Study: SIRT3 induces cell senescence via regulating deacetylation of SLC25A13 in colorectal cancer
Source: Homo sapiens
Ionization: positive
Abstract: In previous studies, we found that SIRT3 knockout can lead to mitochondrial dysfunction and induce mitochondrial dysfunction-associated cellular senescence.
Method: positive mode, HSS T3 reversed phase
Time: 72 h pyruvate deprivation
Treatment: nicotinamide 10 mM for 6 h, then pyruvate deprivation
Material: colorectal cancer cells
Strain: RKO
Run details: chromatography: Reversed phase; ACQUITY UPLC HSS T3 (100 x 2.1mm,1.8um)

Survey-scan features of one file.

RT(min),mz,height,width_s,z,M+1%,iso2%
9.75,146.0593,1.1e6,5,-,-,-
9.75,340.2311,2.7e5,7,-,-,-
9.77,139.0172,3.9e5,116,-,-,-
9.77,345.1864,2.9e5,6,-,-,-
9.79,210.1113,3.7e5,10,-,-,-
9.79,323.2044,3.2e5,9,-,-,-
9.79,260.2205,2.4e5,5,-,-,-
9.80,182.1166,7.2e5,5,-,-,-
9.80,228.1218,6.5e5,5,-,-,-
9.82,244.2257,1.4e6,4,-,-,-
9.82,769.3278,3.1e5,5,-,-,-
9.84,403.0900,4.2e5,11,-,-,-
9.85,323.2309,4.3e5,4,-,-,-
9.85,219.1732,3.4e5,199,-,-,-
9.85,669.2007,2.9e5,10,-,-,-
9.87,167.1058,4.0e5,8,-,-,-
9.88,202.0522,1.7e6,5,-,-,-
9.88,110.5215,4.0e5,6,-,-,-
9.90,558.2449,2.0e6,5,1,28,-
9.90,156.0469,5.2e5,5,-,-,-
9.90,219.0558,4.4e5,12,-,-,-
9.90,211.1681,4.2e5,5,-,-,-
9.90,316.2827,2.9e5,5,-,-,-
9.90,127.0749,2.7e5,45,-,-,-
9.92,183.0771,1.7e6,5,-,-,-
9.92,659.8988,3.2e5,9,-,-,-
9.93,129.1269,5.0e5,12,-,-,-
9.95,262.1059,1.1e6,5,-,-,-
9.95,216.1008,4.9e5,5,-,-,-
9.95,452.1822,4.5e5,5,-,-,-
9.97,260.2569,1.1e6,5,-,-,-
9.98,293.1033,4.9e5,4,-,-,-
9.98,302.3036,2.9e5,6,-,-,-
10.00,110.5215,5.2e5,13,-,-,-
10.00,225.0139,4.4e5,5,-,-,-
10.00,779.3316,3.3e5,20,-,-,-
10.02,212.1634,1.1e6,6,-,-,-
10.02,230.1738,9.8e5,6,-,-,-
10.02,145.1216,4.3e5,9,-,-,-
10.02,252.1555,3.5e5,4,-,-,-
10.03,857.7659,2.4e5,21,-,-,-
10.05,359.2341,9.6e5,8,1,18,-
10.05,604.3228,6.5e5,12,-,-,-
10.05,180.1208,5.7e5,8,-,-,-
10.05,705.1345,3.5e5,26,-,-,-
10.05,262.0729,3.3e5,8,-,-,-
10.05,132.0762,2.9e5,80,-,-,-
10.05,221.1525,2.7e5,125,-,-,-
10.05,225.1302,2.6e5,126,-,-,-
10.05,89.0711,2.4e5,11,-,-,-
10.07,257.2208,1.2e6,5,-,-,-
10.07,105.0698,4.4e5,15,-,-,-
10.07,79.0419,3.5e5,213,-,-,-
10.07,952.6251,2.9e5,9,-,-,-
10.07,279.2025,2.4e5,4,-,-,-
10.10,269.1997,3.3e6,5,1,20,-
10.10,148.0597,3.8e5,130,-,-,-
10.10,268.1919,3.4e5,5,-,-,-
10.10,425.1353,3.4e5,5,-,-,-
10.10,302.2674,3.0e5,6,-,-,-
10.10,242.2828,2.8e5,8,-,-,-
10.12,152.0157,4.4e6,5,1,7,-
10.12,195.1595,1.0e6,5,-,-,-
10.12,714.4715,3.3e5,18,-,-,-
10.12,239.1476,2.5e5,29,-,-,-
10.13,340.1558,1.8e6,5,1,22,-
10.13,372.1817,6.4e5,5,-,-,-
10.13,304.2830,3.1e5,4,-,-,-
10.15,216.1947,3.6e6,6,1,13,-
10.15,198.1842,6.9e5,6,-,-,-
10.15,238.1764,4.6e5,5,-,-,-
10.15,181.1578,3.6e5,6,-,-,-
10.15,163.1473,2.6e5,4,-,-,-
10.15,225.0534,2.5e5,5,-,-,-
10.15,187.0638,2.5e5,4,-,-,-
10.16,84.0836,2.7e5,16,-,-,-
10.16,461.1781,2.7e5,12,-,-,-
10.16,93.0699,2.4e5,48,-,-,-
10.18,200.1635,4.4e5,7,-,-,-
10.18,384.2931,4.3e5,6,-,-,-
10.18,367.2668,3.8e5,5,-,-,-
10.21,585.3348,4.8e5,4,-,-,-
10.21,769.4184,2.7e5,10,-,-,-
10.23,178.0346,1.2e6,5,-,-,-
10.23,296.2546,9.5e5,5,-,-,-
10.23,583.5137,8.3e5,4,-,-,-
10.23,256.2624,8.0e5,8,-,-,-
10.23,779.6961,6.8e5,15,-,-,-
10.25,857.4650,8.3e5,6,-,-,-
10.25,779.7868,6.6e5,9,-,-,-
10.25,301.2831,5.8e5,10,-,-,-
10.25,378.3190,5.3e5,5,-,-,-
10.26,528.2347,1.4e6,6,1,30,-
10.26,367.1301,9.6e5,7,-,-,-
10.26,110.5215,6.6e5,11,-,-,-
10.26,260.1668,4.6e5,4,-,-,-
10.26,112.5194,4.5e5,16,-,-,-
10.26,600.3158,3.4e5,7,-,-,-
10.28,334.2930,2.6e6,5,1,21,-
10.28,362.3243,2.3e6,5,1,23,-
